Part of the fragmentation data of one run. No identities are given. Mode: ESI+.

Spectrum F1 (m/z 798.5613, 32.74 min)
low (below 5%): 738.705. mid (5-30%): 184.005 / 613.586 / 657.622 / 739.664 / 755.602 / 781.659. high (above 30% of base peak): 780.622.

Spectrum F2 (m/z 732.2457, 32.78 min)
low (below 5%): 208.970 / 267.028 / 342.185 / 343.026 / 519.229 / 591.648 / 713.690 / 714.636. mid (5-30%): 206.935 / 222.998 / 224.108 / 225.067 / 281.073 / 282.066 / 283.043 / 297.078 / 298.177 / 299.154 / 341.047 / 356.108 / 372.133 / 521.257 / 590.597 / 653.209. high (above 30% of base peak): 184.009 / 355.024 / 357.138 / 371.055 / 373.142 / 429.068 / 430.058 / 431.086 / 445.111 / 446.127 / 447.068 / 669.029.

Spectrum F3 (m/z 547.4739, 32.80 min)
low (below 5%): 175.142 / 221.190 / 341.277 / 459.514 / 484.425 / 488.414. mid (5-30%): 121.048 / 123.130 / 133.048 / 134.993 / 137.125 / 149.120 / 161.183 / 211.207 / 217.124 / 219.253 / 235.130 / 239.254 / 245.233 / 263.300 / 291.177 / 293.248 / 313.291 / 319.286 / 339.248 / 473.425 / 487.474 / 489.375 / 491.486 / 501.554 / 502.396 / 511.357 / 530.465. high (above 30% of base peak): 237.164 / 311.240 / 529.502.

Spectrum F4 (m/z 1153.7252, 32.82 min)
mid (5-30%): 267.193 / 520.606 / 522.554 / 538.455 / 673.139 / 683.790 / 820.352 / 833.683 / 843.580 / 844.765 / 862.685 / 910.492 / 916.295 / 965.277 / 966.568 / 971.421 / 981.960 / 1008.400 / 1021.812 / 1043.744 / 1066.376 / 1090.761 / 1091.631 / 1093.599 / 1104.054 / 1105.588 / 1107.921 / 1113.310 / 1117.432 / 1121.276 / 1122.682 / 1125.971 / 1135.989 / 1136.847. high (above 30% of base peak): 845.765 / 846.645.

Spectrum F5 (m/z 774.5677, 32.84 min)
low (below 5%): 371.159 / 589.644 / 615.693 / 715.712 / 757.646. mid (5-30%): 184.026. high (above 30% of base peak): 633.622 / 756.599.

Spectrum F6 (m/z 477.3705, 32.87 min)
low (below 5%): 123.106 / 183.161 / 196.244 / 210.011 / 211.124 / 218.121 / 225.208 / 349.354 / 371.077 / 378.350 / 381.842 / 385.430 / 395.138 / 421.229 / 441.430. mid (5-30%): 151.152 / 269.261 / 293.140 / 323.150 / 341.319 / 364.351 / 365.301 / 393.416 / 403.262 / 405.336 / 414.309 / 417.268 / 419.298 / 431.414 / 433.449 / 434.350 / 435.468 / 468.906. high (above 30% of base peak): 432.314 / 459.383 / 460.319.

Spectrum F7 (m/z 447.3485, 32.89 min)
low (below 5%): 167.093 / 387.242. mid (5-30%): 99.122 / 149.068 / 343.057 / 429.337. high (above 30% of base peak): 141.059 / 289.122 / 307.243 / 431.108.

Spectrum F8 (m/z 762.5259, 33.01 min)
low (below 5%): 313.357 / 664.632. mid (5-30%): 183.981 / 744.623. high (above 30% of base peak): 577.531 / 621.491.

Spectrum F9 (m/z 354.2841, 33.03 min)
low (below 5%): 266.958 / 309.082. mid (5-30%): 336.345. high (above 30% of base peak): 103.015 / 175.031 / 337.199.

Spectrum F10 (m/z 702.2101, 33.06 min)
mid (5-30%): 184.178 / 223.118 / 281.054 / 297.123 / 364.268 / 371.194 / 388.254 / 390.081 / 463.155 / 472.431 / 506.968 / 543.590 / 547.517 / 561.700 / 562.490 / 588.483 / 598.499 / 602.794 / 603.573 / 604.468 / 608.629 / 613.609 / 615.367 / 621.320 / 626.542 / 639.703 / 643.389 / 644.487 / 654.848 / 683.844. high (above 30% of base peak): 355.134 / 429.105 / 445.022 / 667.083 / 684.532 / 685.571.

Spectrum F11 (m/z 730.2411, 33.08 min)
low (below 5%): 267.047 / 315.156 / 545.521 / 651.138 / 670.465 / 685.629 / 698.534 / 711.538. mid (5-30%): 184.040 / 206.882 / 223.000 / 281.042 / 297.106 / 341.055 / 519.135 / 589.576 / 712.734. high (above 30% of base peak): 355.030 / 371.039 / 429.039 / 445.096 / 667.059.

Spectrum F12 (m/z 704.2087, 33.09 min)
mid (5-30%): 177.133 / 184.983 / 350.241 / 354.925 / 357.122 / 371.189 / 373.151 / 429.054 / 430.095 / 431.205 / 444.994 / 446.312 / 447.237 / 463.535 / 465.334 / 498.332 / 502.760 / 519.501 / 532.428 / 544.526 / 563.565 / 574.443 / 588.566 / 606.566 / 617.437 / 644.613 / 645.758 / 646.474 / 648.490 / 653.120 / 667.957 / 669.405 / 687.726. high (above 30% of base peak): 184.054 / 685.760 / 686.717.

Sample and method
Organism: Mus musculus
Instrument: LTQ Orbitrap Velos Pro
Sample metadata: time: 7 days; material: lung; method: lipidomics LC-MS/MS positive mode, LTQ Orbitrap Velos Pro
Dataset: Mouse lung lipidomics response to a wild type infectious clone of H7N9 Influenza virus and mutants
